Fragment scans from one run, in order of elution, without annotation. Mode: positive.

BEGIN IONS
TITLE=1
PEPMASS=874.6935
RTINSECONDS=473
184.0732 4
352.2817 1
689.6439 100
816.6492 38
END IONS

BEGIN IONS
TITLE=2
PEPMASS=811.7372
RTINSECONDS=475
252.2685 1
264.2680 14
265.2717 10
282.2785 2
283.2785 1
601.6091 2
612.6030 3
613.6084 15
615.6224 3
630.6145 9
631.6182 48
648.6228 1
649.6288 8
752.5880 2
792.6660 1
793.6685 100
END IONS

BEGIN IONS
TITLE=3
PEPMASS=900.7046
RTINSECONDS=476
184.0729 9
715.6527 12
842.6580 100
END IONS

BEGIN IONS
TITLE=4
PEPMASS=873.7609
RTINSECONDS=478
59.0632 6
184.0728 13
617.6047 5
634.6030 3
635.6139 7
687.6295 8
688.6284 99
689.6459 6
796.6633 5
797.6682 25
815.6964 100
END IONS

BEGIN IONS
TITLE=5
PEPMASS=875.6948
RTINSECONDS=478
184.0738 2
689.6402 10
690.6455 100
816.6470 2
817.6493 22
END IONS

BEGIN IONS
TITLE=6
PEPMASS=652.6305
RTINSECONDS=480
59.0641 4
252.2670 4
264.2690 23
282.2758 3
285.2935 1
379.2822 1
381.2988 5
409.3330 1
547.4736 4
575.4964 1
576.5675 3
604.5947 6
616.5966 15
617.5338 1
617.5715 1
634.6102 100
635.5239 2
652.6346 83
END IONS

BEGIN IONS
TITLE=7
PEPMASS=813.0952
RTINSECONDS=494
184.0735 5
252.2691 4
253.2708 5
264.2681 30
265.2694 24
266.2775 7
282.2776 5
283.2843 3
368.3925 3
384.3791 2
614.6080 2
618.6063 2
620.6318 9
630.6172 12
631.6238 16
632.6254 100
633.6182 3
633.6415 3
634.6378 8
648.6328 4
649.6277 5
650.6379 60
794.6855 15
810.1068 2
810.6959 2
END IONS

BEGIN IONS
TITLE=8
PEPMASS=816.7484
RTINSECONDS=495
86.0984 2
124.9997 7
184.0728 100
185.0755 39
654.6388 2
739.6177 2
798.6924 20
814.0914 10
END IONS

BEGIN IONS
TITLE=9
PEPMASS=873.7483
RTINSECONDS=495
184.0734 15
688.6263 7
815.6986 100
873.7388 26
END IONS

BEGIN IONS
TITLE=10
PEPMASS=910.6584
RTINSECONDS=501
432.3510 4
492.3715 34
552.3812 1
552.4025 1
612.3953 1
612.4227 2
813.6912 1
815.3452 1
844.6723 1
850.6419 13
850.6887 3
851.5380 1
851.6027 1
852.6849 2
852.7133 1
907.7034 1
910.6623 100
END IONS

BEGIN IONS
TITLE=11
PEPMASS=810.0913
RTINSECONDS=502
252.2717 10
264.2737 29
282.2863 11
388.3501 9
392.2851 24
392.3022 11
419.3522 74
421.3798 2
444.3432 9
474.3787 10
542.3680 18
618.5947 8
618.6199 14
618.6456 5
630.6149 100
630.6464 25
632.6411 4
648.5763 6
648.6136 35
648.6446 3
669.6006 9
669.6205 24
792.6633 19
792.6884 15
794.6797 12
END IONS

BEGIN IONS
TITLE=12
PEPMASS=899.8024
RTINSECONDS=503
88.1120 9
184.0734 10
185.0764 3
264.2650 9
282.2838 1
508.5265 3
508.5442 4
509.5440 10
601.5221 3
614.5870 2
614.6270 5
632.6311 44
650.6292 3
650.6551 4
714.6489 10
714.6776 2
780.6169 4
794.6856 100
812.6978 65
813.6973 2
834.6745 16
839.6558 2
839.6979 24
841.6711 2
841.7057 7
END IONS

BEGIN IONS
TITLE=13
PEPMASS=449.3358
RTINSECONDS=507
59.0632 69
355.4266 2
428.3336 9
428.8333 11
449.3323 100
END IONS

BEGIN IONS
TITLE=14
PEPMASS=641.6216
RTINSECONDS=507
339.2895 24
340.2926 28
341.3050 24
342.3088 28
605.5494 3
606.5527 100
624.5613 9
END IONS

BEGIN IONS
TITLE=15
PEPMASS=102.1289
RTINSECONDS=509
57.0738 1
58.0680 3
60.0478 100
60.0831 28
72.0846 1
74.0988 2
84.0846 2
102.1287 85
END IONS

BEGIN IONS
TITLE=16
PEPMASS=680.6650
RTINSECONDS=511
383.1351 1
383.3162 8
407.3152 11
409.3249 2
439.2005 4
495.2625 22
551.3228 24
575.5018 11
607.3849 35
662.6527 2
663.4519 100
680.6638 10
END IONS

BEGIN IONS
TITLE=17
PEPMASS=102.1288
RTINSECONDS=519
53.0063 1
57.0759 1
58.0679 3
59.8979 1
60.0479 68
60.0840 27
61.0689 1
72.0839 1
74.0993 2
102.1291 100
END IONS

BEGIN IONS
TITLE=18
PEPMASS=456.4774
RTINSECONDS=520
58.0717 1
59.0515 1
87.0808 3
272.2808 4
300.3260 3
336.1971 2
338.3752 32
340.4015 2
354.4082 2
355.4201 4
370.3961 1
400.4121 28
410.4277 6
414.2589 1
415.2654 6
426.3133 1
435.8476 3
439.2148 1
456.4713 100
END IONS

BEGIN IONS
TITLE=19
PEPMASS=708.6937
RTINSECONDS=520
59.0629 6
59.0701 1
429.2296 2
551.3273 8
593.5713 4
607.3960 16
650.6133 3
650.6446 10
650.6903 1
650.7070 3
663.4332 7
663.4603 14
690.6520 2
690.6651 4
690.7056 8
708.6944 100
END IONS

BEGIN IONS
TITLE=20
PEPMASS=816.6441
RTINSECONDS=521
184.0735 36
185.0786 4
631.5566 2
635.6483 1
636.6514 3
652.6663 1
653.6615 1
654.6642 8
675.6267 100
798.6924 2
814.1088 1
END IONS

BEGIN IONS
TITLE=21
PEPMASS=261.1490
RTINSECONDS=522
98.9773 100
99.9799 68
139.9987 80
158.9998 43
160.0034 43
160.0288 57
160.0422 14
201.0678 32
END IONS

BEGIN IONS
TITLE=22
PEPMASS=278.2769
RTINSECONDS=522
57.0726 1
98.9764 7
121.0278 6
133.0609 1
149.0237 100
158.0122 16
205.0841 18
218.0425 1
218.0667 1
218.0800 1
234.1905 1
237.1231 1
243.1320 2
260.1756 3
END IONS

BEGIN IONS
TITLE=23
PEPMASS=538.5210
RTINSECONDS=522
58.0738 1
59.0622 1
167.9947 3
338.3797 1
380.3849 2
426.3921 18
480.2527 4
492.5504 5
492.5729 1
520.5253 2
521.5240 3
538.5217 100
END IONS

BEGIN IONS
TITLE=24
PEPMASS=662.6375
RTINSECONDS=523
189.1707 2
203.1758 1
252.2764 2
264.2646 28
269.2233 1
278.2867 8
282.2799 8
287.2207 2
287.2381 5
293.3027 3
294.3013 2
301.1355 4
302.1436 1
340.3715 2
341.3060 15
361.2733 5
384.4079 3
585.3398 2
607.3878 9
626.6260 12
627.5441 3
627.5742 3
644.6331 100
645.3656 4
645.5406 6
645.5646 3
645.5969 3
662.6363 50
END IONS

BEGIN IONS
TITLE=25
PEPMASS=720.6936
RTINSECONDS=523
59.0622 4
151.1572 2
184.0706 7
341.2995 7
342.3116 5
343.2919 3
343.3034 4
344.3057 3
345.3161 2
417.3324 3
418.3431 9
419.3375 4
421.3356 5
423.3508 3
579.4960 2
579.5153 5
579.5459 22
601.5446 2
605.5476 100
662.6871 31
685.6174 12
685.6496 6
702.6654 3
703.5281 9
703.6034 24
703.6466 6
703.6644 2
720.6837 57
END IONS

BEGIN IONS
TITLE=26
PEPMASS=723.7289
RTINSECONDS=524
59.0641 9
88.1137 5
439.2087 4
495.2556 10
551.3130 14
551.3307 3
607.3882 43
608.3890 3
608.5584 10
618.6058 6
663.4526 100
664.4578 7
665.7070 5
706.5060 18
723.7370 25
END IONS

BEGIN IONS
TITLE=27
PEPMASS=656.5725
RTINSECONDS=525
239.2402 4
309.0490 1
337.0779 1
355.2840 7
369.2890 1
369.3068 4
383.3144 67
383.9316 1
411.3391 1
411.3528 3
439.3766 11
467.4074 2
495.4390 4
495.4770 1
523.4548 3
523.4814 3
551.5027 43
579.5226 3
591.3730 2
621.4253 3
656.5817 100
END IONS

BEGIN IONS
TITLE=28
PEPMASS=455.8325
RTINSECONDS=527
95.0864 1
124.9965 3
163.0252 1
314.6978 1
321.2127 100
354.4074 8
407.3064 6
407.3219 10
408.3319 3
455.8300 36
END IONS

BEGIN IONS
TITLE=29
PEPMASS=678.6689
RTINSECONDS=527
133.0925 2
143.1566 2
211.2074 2
247.2462 1
252.2708 5
264.2702 27
282.2744 7
292.3057 4
321.2162 2
354.3683 1
563.5364 2
573.4168 2
580.5340 2
580.5442 3
630.6425 2
642.6331 3
642.6617 9
643.5738 6
660.6627 100
661.4503 9
661.4866 4
661.5859 9
END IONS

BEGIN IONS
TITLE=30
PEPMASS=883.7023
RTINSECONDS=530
184.0735 11
504.3455 1
689.6467 2
711.6204 6
835.6193 12
836.6267 1
869.9008 1
872.7074 100
873.7189 6
883.6909 33
END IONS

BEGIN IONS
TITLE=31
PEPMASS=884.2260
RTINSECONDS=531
184.0732 13
689.6324 1
689.6581 1
690.6521 1
711.6059 3
711.6358 2
712.6239 5
835.6192 7
836.6146 9
872.7081 100
873.7107 88
874.7227 2
END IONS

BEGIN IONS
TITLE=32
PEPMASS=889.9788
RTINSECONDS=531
354.4090 100
536.5553 2
536.5934 3
600.4963 1
689.6251 3
689.6490 4
690.6416 19
690.6874 5
691.6957 1
704.6442 3
704.6740 9
830.6600 5
831.6345 2
831.6708 6
831.6973 4
854.7291 1
872.6880 3
872.7319 2
884.6623 1
889.9816 36
END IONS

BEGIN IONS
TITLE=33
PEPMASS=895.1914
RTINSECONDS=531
146.9811 8
689.6460 24
690.6511 6
711.6258 81
712.6324 16
835.6153 100
836.6143 26
891.8359 3
895.1945 37
END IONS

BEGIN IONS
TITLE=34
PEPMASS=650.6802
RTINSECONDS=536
252.2686 4
264.2681 41
282.2788 6
368.3885 1
602.6208 3
614.6204 11
632.6321 100
END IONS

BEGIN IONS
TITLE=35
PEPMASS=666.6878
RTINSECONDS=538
59.0638 9
311.2909 3
354.3991 2
441.1975 4
441.2730 3
497.2799 8
498.2706 3
498.2895 5
551.4961 8
554.3293 7
554.3437 3
565.5944 2
578.6165 5
579.6058 6
579.6302 24
579.6523 2
591.4466 4
608.6331 11
610.3702 6
610.4086 12
630.5927 5
630.6317 6
631.6370 7
647.4628 29
648.6284 17
648.6677 7
649.5790 2
666.6810 100
END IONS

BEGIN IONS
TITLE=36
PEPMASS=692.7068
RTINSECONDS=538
59.0632 6
59.0727 1
301.1433 4
302.1454 2
323.3196 1
413.2690 7
414.2661 12
577.5172 28
591.6096 1
605.6474 1
634.6220 1
634.6509 3
675.4644 1
675.4959 1
675.5289 1
675.6353 1
690.4551 1
692.6979 100
END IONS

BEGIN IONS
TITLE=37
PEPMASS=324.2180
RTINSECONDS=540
59.0637 8
86.0950 6
149.0267 33
205.0809 5
205.0954 11
222.9642 7
223.1053 2
279.1538 46
282.1783 6
324.2156 100
END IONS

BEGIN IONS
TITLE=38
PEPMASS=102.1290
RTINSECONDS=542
57.0733 1
58.0685 5
60.0478 80
60.0841 24
61.0659 1
72.0822 1
74.0992 3
84.0851 2
102.1284 100
END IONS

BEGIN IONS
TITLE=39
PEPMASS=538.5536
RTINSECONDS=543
240.2679 1
254.2880 4
268.2964 1
282.3132 4
296.2846 1
300.3242 1
342.3310 1
492.5479 40
520.5493 14
536.8264 1
538.5554 100
END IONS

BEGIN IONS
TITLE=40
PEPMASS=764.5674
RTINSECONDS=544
59.0652 1
102.1285 9
184.0731 2
340.2835 1
478.2755 1
579.5399 6
607.3807 1
649.5741 1
662.6981 1
663.4446 5
663.6449 1
747.5151 1
764.5743 100
END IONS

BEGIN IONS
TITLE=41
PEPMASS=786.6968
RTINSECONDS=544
88.1147 10
184.0748 29
392.2826 2
395.3436 5
508.5784 8
601.5192 2
606.6163 4
624.6138 5
645.6075 2
699.6001 2
728.5521 2
784.1429 2
786.6942 100
END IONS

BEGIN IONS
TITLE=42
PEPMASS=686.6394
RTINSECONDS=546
113.1349 1
149.0239 7
167.0356 1
205.0861 2
279.1600 8
296.1790 1
391.2859 23
408.3163 1
411.3438 1
412.3494 1
413.3506 1
440.3905 1
441.3632 1
441.3821 1
468.4143 1
469.4211 1
497.4413 1
686.6360 100
END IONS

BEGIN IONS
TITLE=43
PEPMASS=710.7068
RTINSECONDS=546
59.0627 6
88.1123 11
265.2504 3
282.3170 2
340.3030 3
411.3449 8
437.3666 16
439.3740 16
465.3934 11
467.4027 6
493.4368 8
521.4520 15
549.4904 9
577.5204 2
612.4684 2
622.6287 5
622.6719 3
623.6503 7
629.6616 2
652.6790 2
665.6683 2
675.5389 2
675.5829 2
675.6041 9
675.6371 2
693.5914 2
693.6452 3
710.7111 100
END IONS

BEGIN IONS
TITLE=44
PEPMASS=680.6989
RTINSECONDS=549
383.1447 1
439.2009 4
495.2664 20
551.3271 22
593.6448 1
607.3917 31
622.6478 5
663.4529 100
END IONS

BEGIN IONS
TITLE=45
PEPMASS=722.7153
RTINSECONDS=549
59.0617 14
313.2700 3
397.2618 5
398.2775 6
425.3567 6
465.4032 3
495.2659 10
549.4789 6
551.3295 4
579.3538 4
603.5302 6
607.3821 9
607.5504 7
607.5785 4
663.4503 13
663.4928 4
664.6567 6
664.7026 7
676.6981 4
686.6812 4
704.6901 7
705.4831 31
722.7109 100
END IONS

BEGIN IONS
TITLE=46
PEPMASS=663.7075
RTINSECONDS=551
88.1140 1
327.0774 5
383.1397 8
383.1622 2
439.2040 27
495.2659 100
551.3283 85
576.6021 17
605.4234 1
605.6607 2
607.3900 95
663.7101 7
END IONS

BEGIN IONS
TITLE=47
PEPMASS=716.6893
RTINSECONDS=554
59.0631 16
360.3511 1
601.5141 1
640.6257 2
699.5896 4
716.6886 100
END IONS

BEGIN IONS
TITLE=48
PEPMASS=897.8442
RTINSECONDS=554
146.9809 3
184.0722 6
207.9983 8
690.6519 6
692.6720 4
712.6410 5
713.6216 4
714.6440 14
714.6741 4
792.7346 63
810.5950 4
837.6215 4
837.6584 3
837.6907 4
838.6409 31
897.8444 100
END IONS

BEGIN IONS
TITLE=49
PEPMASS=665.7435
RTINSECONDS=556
102.1284 21
440.2017 2
441.2216 2
495.2612 1
496.2669 2
497.2730 5
497.2990 1
550.4964 2
552.3296 4
553.3283 4
564.6053 100
565.6006 2
578.6176 4
578.6375 3
607.6603 1
608.3816 2
609.3930 11
647.6666 1
648.5607 1
648.6455 1
663.5965 1
END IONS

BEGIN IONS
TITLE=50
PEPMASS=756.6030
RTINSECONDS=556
264.2694 2
337.2403 16
337.2779 1
367.3369 1
397.2945 2
397.3618 1
418.2860 1
478.5381 4
483.3699 1
551.4996 2
576.5678 2
632.5271 1
636.5240 1
696.5833 27
697.4606 3
697.4986 1
721.6241 1
738.6041 4
739.5009 1
739.5834 2
739.6295 2
756.6038 100
END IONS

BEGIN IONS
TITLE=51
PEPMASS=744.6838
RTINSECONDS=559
184.0746 2
289.2604 1
354.4088 18
466.5302 100
603.5377 17
603.5884 1
605.5432 1
629.5428 7
657.6372 1
709.5258 1
744.6817 10
END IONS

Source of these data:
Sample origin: Mus musculus
Sample: time: 16 weeks of age; strain: C57BL/6; treatment: control diet; material: dorsal root ganglia
Title: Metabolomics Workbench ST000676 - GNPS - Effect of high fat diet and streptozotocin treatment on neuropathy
